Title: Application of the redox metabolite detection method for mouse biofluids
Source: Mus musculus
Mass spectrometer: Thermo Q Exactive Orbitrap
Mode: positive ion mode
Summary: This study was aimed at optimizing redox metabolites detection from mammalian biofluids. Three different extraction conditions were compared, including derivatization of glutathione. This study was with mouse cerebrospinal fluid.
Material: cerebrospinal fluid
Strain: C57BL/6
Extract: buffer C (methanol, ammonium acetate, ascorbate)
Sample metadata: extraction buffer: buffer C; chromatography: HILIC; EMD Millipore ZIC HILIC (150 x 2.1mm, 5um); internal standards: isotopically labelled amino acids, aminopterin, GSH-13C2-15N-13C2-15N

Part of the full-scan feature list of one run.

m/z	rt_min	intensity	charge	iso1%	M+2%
116.071	14.83	2.9e4	-	-	-
332.998	14.83	2.7e4	-	-	-
117.102	14.83	2.1e4	-	-	-
221.138	14.83	1.6e4	-	-	-
186.185	14.85	3.0e4	-	-	-
138.105	14.85	2.0e4	-	-	-
82.014	14.88	4.2e4	-	-	-
300.923	14.88	2.2e4	-	-	-
155.982	14.88	1.8e4	-	-	-
414.849	14.88	1.8e4	-	-	-
175.131	14.88	1.7e4	-	-	-
229.091	14.90	2.3e4	-	-	-
157.028	14.90	1.9e4	-	-	-
476.198	14.90	1.8e4	-	-	-
129.127	14.90	1.5e4	-	-	-
375.925	14.90	1.5e4	-	-	-
130.933	14.93	3.6e4	-	-	-
266.914	14.93	2.5e4	-	-	-
154.050	14.93	1.8e4	-	-	-
101.071	14.93	1.8e4	-	-	-
96.957	14.95	6.7e4	-	-	-
252.159	14.95	2.0e4	-	-	-
279.180	14.95	1.5e4	-	-	-
238.180	14.95	1.4e4	-	-	-
167.143	14.95	1.4e4	-	-	-
98.984	14.98	4.1e4	-	-	-
127.075	14.98	3.1e4	-	-	-
400.350	14.98	1.9e4	-	-	-
116.107	14.98	1.8e4	-	-	-
292.908	14.98	1.7e4	-	-	-
260.912	15.00	3.0e4	-	-	-
318.900	15.00	1.9e4	-	-	-
155.990	15.00	1.7e4	-	-	-
376.900	15.00	1.4e4	-	-	-
274.910	15.03	4.3e4	-	-	-
227.200	15.03	2.0e4	-	-	-
275.164	15.03	1.7e4	-	-	-
244.190	15.03	1.6e4	-	-	-
118.065	15.03	1.5e4	-	-	-
165.091	15.05	1.9e4	-	-	-
